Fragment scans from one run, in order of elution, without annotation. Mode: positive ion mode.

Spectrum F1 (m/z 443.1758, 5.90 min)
441.2929 / 0.06, 389.1613 / 0.09, 269.1032 / 0.05
258.0457 / 0.09, 235.1357 / 0.06, 234.0767 / 0.12
233.0772 / 1.00, 233.0380 / 0.07, 208.1297 / 0.07
105.0318 / 0.06

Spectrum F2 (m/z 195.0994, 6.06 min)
195.1007 / 1.00, 189.0347 / 0.07, 177.1519 / 0.08
177.0972 / 0.11

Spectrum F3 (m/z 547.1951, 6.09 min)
338.1100 / 0.12, 337.1063 / 1.00, 233.0766 / 0.11

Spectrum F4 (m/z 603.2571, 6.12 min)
601.1234 / 0.07, 584.2462 / 0.07, 569.3021 / 0.07
434.0783 / 0.08, 391.1600 / 0.06, 366.1388 / 0.35
365.1360 / 1.00, 365.0666 / 0.06, 359.1208 / 0.08
338.1613 / 0.07, 337.0985 / 0.14, 337.0764 / 0.11
303.0502 / 0.08, 292.1324 / 0.06, 290.0837 / 0.09
289.1971 / 0.08, 261.1119 / 0.25, 149.0130 / 0.07

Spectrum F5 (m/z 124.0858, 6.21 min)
124.0851 / 1.00, 84.9612 / 0.22

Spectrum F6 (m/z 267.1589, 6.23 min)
267.1557 / 1.00, 251.1970 / 0.08, 249.1498 / 0.13
245.0541 / 0.25, 243.0216 / 0.05, 233.7866 / 0.06
233.2211 / 0.05, 232.0833 / 0.14, 231.1622 / 0.15
226.8043 / 0.14, 209.0967 / 0.13, 177.1395 / 0.20
163.0853 / 0.09, 153.1295 / 0.14, 152.1545 / 0.11
133.0852 / 0.09, 125.0972 / 0.16

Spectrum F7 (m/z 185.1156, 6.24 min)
185.1138 / 1.00, 181.0381 / 0.13, 179.9799 / 0.04
167.0993 / 0.11, 141.0938 / 0.08, 121.0985 / 0.10
85.0313 / 0.21

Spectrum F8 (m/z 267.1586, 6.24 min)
265.2411 / 0.48, 265.1746 / 0.20, 265.0919 / 0.57
263.0706 / 0.29, 259.1905 / 0.44, 249.1458 / 1.00
249.1207 / 0.68, 170.0498 / 0.19, 147.0771 / 0.55
85.1039 / 0.53

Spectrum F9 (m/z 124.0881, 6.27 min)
124.0874 / 1.00, 106.0722 / 0.18

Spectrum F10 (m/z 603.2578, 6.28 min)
557.2103 / 0.06, 411.0566 / 0.06, 409.0575 / 0.10
407.0688 / 0.06, 406.9276 / 0.07, 367.1516 / 0.09
366.1420 / 0.27, 365.1394 / 1.00, 356.4226 / 0.06
338.1000 / 0.06, 337.1905 / 0.08, 337.0924 / 0.22
291.1090 / 0.07, 289.0946 / 0.06, 261.1088 / 0.32
233.0805 / 0.09, 191.0872 / 0.11, 133.0925 / 0.09

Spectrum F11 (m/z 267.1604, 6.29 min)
251.2029 / 0.55, 249.1466 / 1.00, 249.0824 / 0.71
242.9910 / 0.52, 231.0525 / 0.88, 225.9754 / 0.90
211.1630 / 0.31, 205.1781 / 0.62, 157.1278 / 0.71

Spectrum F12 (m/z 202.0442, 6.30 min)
178.9970 / 1.00, 175.0431 / 0.42, 132.0935 / 0.58
130.0672 / 0.63

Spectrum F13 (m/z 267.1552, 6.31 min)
265.2390 / 0.49, 262.0335 / 0.61, 249.1305 / 0.64
249.1060 / 0.65, 221.1202 / 0.26, 209.1201 / 0.54
179.0027 / 0.41, 177.1326 / 0.53, 171.0573 / 0.49
109.1064 / 0.81, 99.0751 / 0.53, 81.0681 / 1.00

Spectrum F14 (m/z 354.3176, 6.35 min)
354.3172 / 1.00, 350.4154 / 0.08, 341.0156 / 0.11
337.2736 / 0.19, 332.3134 / 0.96, 331.3037 / 0.37
317.0260 / 0.19, 295.0571 / 0.33, 267.1729 / 0.34
196.8540 / 0.37, 174.1378 / 0.41, 167.0685 / 0.30
147.0865 / 0.47, 99.0637 / 0.44

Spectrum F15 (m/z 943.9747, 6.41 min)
878.0803 / 0.50, 781.3898 / 0.53, 701.3843 / 0.47
654.9488 / 0.83, 627.0821 / 0.60, 607.0602 / 0.50
521.2857 / 0.50, 496.1718 / 0.46, 460.9914 / 0.53
410.9794 / 0.51, 399.0624 / 0.49, 390.2529 / 0.53
381.2126 / 0.74, 337.1134 / 1.00, 337.0866 / 0.96
335.1840 / 0.84, 315.1964 / 0.46, 257.0474 / 0.66

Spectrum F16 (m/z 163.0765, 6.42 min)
163.0779 / 1.00, 107.0731 / 0.09, 105.0368 / 0.36
105.0223 / 0.16, 89.0597 / 0.10

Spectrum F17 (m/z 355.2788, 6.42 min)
349.3148 / 0.35, 332.3022 / 0.71, 331.3055 / 1.00
331.2390 / 0.48, 324.3134 / 0.52, 321.2022 / 0.38
319.1952 / 0.22, 313.3318 / 0.11, 313.2839 / 0.31
289.1784 / 0.20, 257.1179 / 0.33, 230.1407 / 0.28
222.0606 / 0.29, 222.0427 / 0.33, 112.0342 / 0.36
79.0233 / 0.45

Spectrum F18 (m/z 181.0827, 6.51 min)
181.0845 / 1.00, 177.9814 / 0.19, 134.1017 / 0.17
95.0264 / 0.35

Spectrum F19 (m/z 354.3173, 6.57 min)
354.3224 / 1.00, 351.1868 / 0.08, 349.3076 / 0.12
331.3102 / 0.48, 313.2757 / 0.43, 306.2809 / 0.15
284.1667 / 0.13, 261.2168 / 0.08, 217.0837 / 0.12
213.1458 / 0.18, 124.0435 / 0.28, 117.0747 / 0.17

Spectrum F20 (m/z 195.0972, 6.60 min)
195.0995 / 1.00, 179.0444 / 0.18, 153.0248 / 0.14
137.0713 / 0.12

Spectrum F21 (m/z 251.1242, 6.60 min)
251.1259 / 1.00, 247.0840 / 0.24, 231.2104 / 0.17
229.0389 / 0.24, 210.1972 / 0.21, 171.1074 / 0.05
117.0895 / 0.34

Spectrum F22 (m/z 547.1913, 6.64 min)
339.1073 / 0.06, 338.0899 / 0.18, 337.1052 / 1.00
233.0690 / 0.14

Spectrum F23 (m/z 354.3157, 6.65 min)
352.3592 / 0.43, 336.1532 / 0.41, 333.2747 / 0.41
331.3087 / 1.00, 331.2704 / 0.50, 325.9773 / 0.34
315.2681 / 0.50, 313.2678 / 0.93, 313.2226 / 0.39
287.1349 / 0.56, 279.2249 / 0.56, 231.0709 / 0.12
223.1649 / 0.47, 222.0604 / 0.50, 217.0768 / 0.59
167.1289 / 0.63, 153.1213 / 0.42, 153.0893 / 0.41

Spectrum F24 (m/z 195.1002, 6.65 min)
188.9721 / 1.00

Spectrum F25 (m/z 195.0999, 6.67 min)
189.0300 / 0.67, 177.1233 / 0.95, 154.9655 / 1.00

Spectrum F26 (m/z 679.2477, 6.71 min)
366.1395 / 0.25, 365.1362 / 1.00, 338.1091 / 0.13
337.1058 / 0.46

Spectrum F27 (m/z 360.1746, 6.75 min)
327.2531 / 0.07, 291.1851 / 0.06, 249.1033 / 0.07
233.0644 / 0.09, 164.0805 / 0.11, 163.0760 / 1.00
163.0444 / 0.05, 162.8753 / 0.12, 105.0288 / 0.09

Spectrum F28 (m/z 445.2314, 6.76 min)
445.2268 / 1.00, 443.3357 / 0.21, 443.2720 / 0.07
443.2490 / 0.09, 391.1767 / 0.07, 389.1747 / 0.16
384.1066 / 0.08, 381.3007 / 0.09, 316.0963 / 0.06
289.1225 / 0.09, 277.0337 / 0.10, 261.1559 / 0.09
261.1154 / 0.07, 235.0757 / 0.07, 234.0855 / 0.26
233.0861 / 0.70, 179.0464 / 0.08, 131.0801 / 0.11

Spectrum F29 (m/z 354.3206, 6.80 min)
354.3223 / 0.45, 352.2080 / 0.12, 349.3160 / 0.14
337.2666 / 0.14, 332.3281 / 0.18, 331.3058 / 1.00
331.2738 / 0.34, 331.2251 / 0.17, 313.2845 / 0.21
303.1467 / 0.15, 285.0750 / 0.15, 279.2256 / 0.15
247.0601 / 0.12, 233.0787 / 0.19, 222.0381 / 0.20
163.0683 / 0.21, 131.0910 / 0.14, 97.0493 / 0.15

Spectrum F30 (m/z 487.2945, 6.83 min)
484.2190 / 0.21, 432.2501 / 0.49, 431.2354 / 0.46
394.1455 / 0.33, 375.1691 / 1.00, 319.1124 / 0.98
279.1273 / 0.21, 265.0262 / 0.20, 264.0525 / 0.23
263.0606 / 0.55, 263.0338 / 0.48, 261.1055 / 0.56
254.1310 / 0.23, 233.0922 / 0.21, 201.0441 / 0.24
173.0718 / 0.19, 149.0610 / 0.28, 89.9501 / 0.20

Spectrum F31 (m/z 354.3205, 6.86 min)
354.3185 / 1.00, 352.1822 / 0.15, 349.3133 / 0.24
337.0271 / 0.11, 332.3068 / 0.15, 331.3067 / 0.65
331.2570 / 0.15, 313.2875 / 0.28, 313.2383 / 0.11
311.0619 / 0.13, 268.9935 / 0.11, 241.1774 / 0.12
221.0847 / 0.14, 195.1031 / 0.16, 125.1332 / 0.23
117.0747 / 0.11, 99.0705 / 0.24, 97.1032 / 0.12

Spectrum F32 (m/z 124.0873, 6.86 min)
124.0912 / 1.00, 124.0349 / 0.16

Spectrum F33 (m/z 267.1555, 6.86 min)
265.2551 / 0.69, 265.0273 / 0.18, 263.0876 / 0.74
263.0536 / 0.63, 249.1480 / 0.58, 177.1664 / 0.68
161.9831 / 0.94, 95.0866 / 1.00

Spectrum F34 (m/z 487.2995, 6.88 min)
487.3068 / 0.73, 434.9890 / 0.19, 432.2525 / 0.19
432.2310 / 0.19, 431.2342 / 1.00, 431.1748 / 0.18
376.1717 / 0.59, 376.1391 / 0.27, 375.1887 / 0.52
375.1690 / 0.40, 337.1279 / 0.20, 337.0855 / 0.18
319.1152 / 0.22, 319.0896 / 0.25, 319.0638 / 0.21
316.0584 / 0.22, 275.0993 / 0.20, 263.0432 / 0.35

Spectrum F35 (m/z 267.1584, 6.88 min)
261.1089 / 0.67, 251.1674 / 0.23, 227.0570 / 0.58
137.0542 / 1.00

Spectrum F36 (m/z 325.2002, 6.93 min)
283.2279 / 0.64, 233.1497 / 0.88, 233.0326 / 0.88
195.1427 / 0.76, 185.1489 / 0.73, 171.1330 / 0.97
161.9506 / 0.97, 141.1345 / 1.00, 137.1246 / 0.82
99.0837 / 0.73, 85.0644 / 0.61

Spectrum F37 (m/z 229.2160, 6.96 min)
229.2131 / 1.00, 211.2084 / 0.15, 211.1036 / 0.06
189.0910 / 0.17, 167.1028 / 0.29, 153.0907 / 0.15
149.0530 / 0.17, 130.0869 / 0.24, 106.0415 / 0.16

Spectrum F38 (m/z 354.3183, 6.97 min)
333.3132 / 0.32, 331.2971 / 1.00, 325.3306 / 0.33
313.2924 / 0.28, 303.1865 / 0.25, 263.2358 / 0.33
262.7066 / 0.27, 253.3094 / 0.47, 243.1901 / 0.65
241.7314 / 0.28, 235.1600 / 0.42, 195.1015 / 0.28
177.1205 / 0.43, 148.0873 / 0.32, 132.0900 / 0.35
130.0587 / 0.28, 115.0778 / 0.55, 111.0651 / 0.41

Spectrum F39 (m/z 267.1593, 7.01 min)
250.1367 / 0.86, 239.2107 / 0.52, 233.1998 / 0.38
225.2124 / 0.83, 217.1909 / 0.55, 210.1222 / 0.42
205.1771 / 0.47, 203.0000 / 0.31, 189.1212 / 0.64
97.1073 / 1.00

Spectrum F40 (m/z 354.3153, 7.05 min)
354.3202 / 1.00, 352.3530 / 0.10, 352.2160 / 0.12
349.2722 / 0.14, 333.8028 / 0.09, 332.3056 / 0.29
331.9697 / 0.07, 331.3070 / 0.83, 330.0605 / 0.12
304.1845 / 0.14, 295.1738 / 0.12, 230.1538 / 0.13
160.8760 / 0.06, 149.0949 / 0.10, 145.1014 / 0.11
131.0915 / 0.11, 97.1077 / 0.19, 95.0844 / 0.14

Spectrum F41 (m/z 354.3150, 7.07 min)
354.3192 / 1.00, 352.1274 / 0.14, 333.3013 / 0.16
331.2910 / 0.87, 313.2917 / 0.29, 251.2557 / 0.15
244.2184 / 0.16, 240.0550 / 0.18, 239.2026 / 0.26
195.1105 / 0.17, 143.1120 / 0.29, 141.1707 / 0.21
121.0719 / 0.22, 120.0538 / 0.20, 113.0835 / 0.17
105.0250 / 0.24, 99.0616 / 0.33, 95.0150 / 0.12

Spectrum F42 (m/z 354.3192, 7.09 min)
354.3186 / 1.00, 352.1447 / 0.21, 349.3073 / 0.24
339.2891 / 0.16, 333.3044 / 0.17, 332.3108 / 0.49
331.3068 / 0.70, 330.2968 / 0.13, 249.2265 / 0.14
237.1770 / 0.13, 233.2220 / 0.15, 217.0829 / 0.15
181.0675 / 0.18, 177.1367 / 0.24, 169.1247 / 0.15
131.0866 / 0.12, 108.0449 / 0.25, 95.0103 / 0.22

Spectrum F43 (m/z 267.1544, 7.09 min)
267.1557 / 1.00, 265.2598 / 0.09, 249.1422 / 0.03
247.2350 / 0.06, 245.0591 / 0.08, 233.2198 / 0.14
208.1085 / 0.08, 200.0309 / 0.10

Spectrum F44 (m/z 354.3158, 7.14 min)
338.3405 / 0.28, 338.2639 / 0.13, 333.2964 / 0.20
332.3073 / 0.75, 332.2679 / 0.31, 331.2928 / 1.00
331.2538 / 0.52, 329.2983 / 0.15, 321.3163 / 0.17
313.2930 / 0.16, 295.2883 / 0.15, 295.2661 / 0.23
251.2873 / 0.19, 222.0534 / 0.16, 217.0745 / 0.15
166.0730 / 0.24, 131.0868 / 0.22, 99.0619 / 0.34

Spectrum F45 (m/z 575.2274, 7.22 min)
397.2771 / 0.04, 369.6736 / 0.05, 366.1415 / 0.34
366.0597 / 0.05, 365.1321 / 1.00, 365.0135 / 0.05
339.1008 / 0.05, 338.1063 / 0.18, 337.1001 / 0.79
337.0341 / 0.06, 320.7996 / 0.06, 262.1089 / 0.11
261.8645 / 0.06, 261.1059 / 0.42, 259.0920 / 0.08
259.0532 / 0.06, 219.0415 / 0.04

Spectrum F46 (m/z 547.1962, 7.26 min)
338.1082 / 0.18, 337.1023 / 1.00, 337.0333 / 0.06
233.0801 / 0.12

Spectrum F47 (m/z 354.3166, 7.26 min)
354.3211 / 1.00, 349.3020 / 0.07, 340.0542 / 0.04
332.3109 / 0.21, 332.2490 / 0.06, 331.3048 / 0.74
331.2739 / 0.32, 331.2419 / 0.09, 313.2932 / 0.23
295.2549 / 0.09, 221.0351 / 0.15, 215.1911 / 0.14
179.1443 / 0.04, 171.1150 / 0.15, 149.0913 / 0.13
145.1091 / 0.07, 117.0763 / 0.11, 99.0632 / 0.12

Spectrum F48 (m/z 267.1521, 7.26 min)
251.2206 / 1.00, 233.0757 / 0.86, 153.0942 / 0.43
113.1523 / 0.43

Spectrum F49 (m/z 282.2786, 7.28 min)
265.2621 / 0.86, 265.2384 / 0.62, 265.1391 / 0.67
263.2330 / 0.64, 247.2388 / 0.59, 241.2738 / 0.56
211.1656 / 0.55, 205.1923 / 1.00, 178.1652 / 0.80
171.1363 / 0.69, 163.1593 / 0.51, 157.0793 / 0.76
127.1125 / 0.62, 125.0983 / 0.74, 123.1209 / 0.43
122.0889 / 0.95, 110.1026 / 0.46, 101.0650 / 0.82

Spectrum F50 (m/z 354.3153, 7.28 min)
354.3121 / 0.46, 349.2987 / 0.08, 333.1869 / 0.09
332.2978 / 0.20, 332.2511 / 0.07, 331.3007 / 1.00
331.2586 / 0.22, 314.2984 / 0.10, 285.2535 / 0.07
283.2469 / 0.07, 163.1229 / 0.08, 148.0817 / 0.10
139.1418 / 0.07, 131.0899 / 0.08, 124.0846 / 0.08
118.0731 / 0.09, 117.0647 / 0.09, 107.0448 / 0.08

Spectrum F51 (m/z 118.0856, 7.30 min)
118.0861 / 1.00, 117.9525 / 0.11

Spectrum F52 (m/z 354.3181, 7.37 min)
354.3151 / 1.00, 352.1291 / 0.11, 349.3032 / 0.23
332.3115 / 0.12, 332.2852 / 0.16, 332.2438 / 0.25
331.3014 / 0.88, 331.2601 / 0.19, 331.2259 / 0.14
313.2984 / 0.39, 261.2008 / 0.11, 245.2370 / 0.12
218.9145 / 0.13, 217.0762 / 0.16, 158.9700 / 0.19
147.0857 / 0.11, 117.0737 / 0.22, 95.0078 / 0.17

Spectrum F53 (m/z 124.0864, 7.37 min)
124.0873 / 1.00, 124.0462 / 0.08, 123.0289 / 0.11

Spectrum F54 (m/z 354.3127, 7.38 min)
352.2122 / 0.49, 349.3075 / 0.29, 332.3123 / 0.22
331.2993 / 1.00, 316.2471 / 0.22, 315.2583 / 0.20
313.2886 / 0.21, 299.1472 / 0.23, 279.2385 / 0.22
233.0798 / 0.20, 222.0468 / 0.22, 147.0899 / 0.41
131.0799 / 0.20, 117.0781 / 0.24, 103.0598 / 0.23
97.0200 / 0.21, 95.0164 / 0.20, 76.9912 / 0.27

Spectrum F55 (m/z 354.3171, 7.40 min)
354.3184 / 1.00, 352.2187 / 0.09, 349.3108 / 0.28
333.2799 / 0.12, 332.3100 / 0.21, 331.3036 / 0.42
331.2681 / 0.27, 314.2834 / 0.09, 313.2952 / 0.16
280.2306 / 0.09, 253.2234 / 0.15, 171.1293 / 0.08
147.0880 / 0.10, 131.0670 / 0.13, 117.0816 / 0.11
103.0594 / 0.10, 99.0596 / 0.09, 77.0107 / 0.18

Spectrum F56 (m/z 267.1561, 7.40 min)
265.1523 / 1.00, 249.1460 / 0.74, 95.0812 / 0.77
80.9502 / 0.87

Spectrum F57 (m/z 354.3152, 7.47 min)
352.2329 / 0.15, 336.3039 / 0.08, 333.2976 / 0.20
333.2719 / 0.07, 332.3044 / 0.22, 332.2190 / 0.07
331.3034 / 1.00, 313.2971 / 0.19, 230.1337 / 0.08
221.9494 / 0.07, 169.1422 / 0.07, 140.0823 / 0.09
131.0965 / 0.07, 121.0700 / 0.07, 117.0725 / 0.08
99.0574 / 0.08, 97.1040 / 0.07, 95.0153 / 0.08

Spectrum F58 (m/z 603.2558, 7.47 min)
601.3248 / 0.09, 559.9971 / 0.05, 500.2479 / 0.06
404.0720 / 0.05, 395.0784 / 0.05, 366.1159 / 0.10
365.1324 / 1.00, 358.1896 / 0.05, 337.1043 / 0.28
315.0988 / 0.06, 289.1763 / 0.07, 261.1097 / 0.19
261.0842 / 0.06, 259.0867 / 0.06, 259.0263 / 0.06
248.1576 / 0.04, 233.0456 / 0.06

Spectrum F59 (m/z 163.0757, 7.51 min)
163.0779 / 1.00, 131.0573 / 0.15, 105.0341 / 0.22

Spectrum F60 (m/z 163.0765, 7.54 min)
163.0731 / 1.00, 105.0360 / 0.14

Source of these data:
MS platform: maXis
Method: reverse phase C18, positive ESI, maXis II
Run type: blank
Project: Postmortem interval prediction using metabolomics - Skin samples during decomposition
